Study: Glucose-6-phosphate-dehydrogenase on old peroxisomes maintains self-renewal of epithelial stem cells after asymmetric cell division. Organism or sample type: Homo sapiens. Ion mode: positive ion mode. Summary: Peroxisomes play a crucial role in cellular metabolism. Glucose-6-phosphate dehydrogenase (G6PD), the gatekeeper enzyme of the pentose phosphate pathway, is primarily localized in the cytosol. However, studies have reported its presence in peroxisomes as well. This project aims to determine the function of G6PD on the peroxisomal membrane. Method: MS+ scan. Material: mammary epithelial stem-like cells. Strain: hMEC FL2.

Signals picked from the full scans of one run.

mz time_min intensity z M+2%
566.800 26.54 2.7e3 - -
634.700 26.54 2.2e3 - -
498.900 26.61 2.2e3 - -
409.200 26.68 1.9e3 - -
430.200 27.15 1.8e3 - -
450.400 27.87 1.5e3 - -
400.200 27.90 1.2e3 - -
416.200 27.97 9.4e2 - -
402.200 28.10 7.1e2 - -
404.100 28.20 1.1e3 - -
413.200 28.61 1.3e3 - -
419.100 28.95 6.4e2 - -
404.200 29.26 7.9e2 - -
413.200 29.39 1.2e3 - -
413.100 29.70 1.5e3 - -
408.200 29.73 9.7e2 - -
402.100 29.90 8.1e2 - -
404.100 30.34 1.1e3 - -
427.200 30.48 9.7e2 - -
402.200 30.51 9.9e2 - -
413.100 30.61 1.2e3 - -
413.200 30.65 1.7e3 - -
407.000 30.95 8.4e2 - -
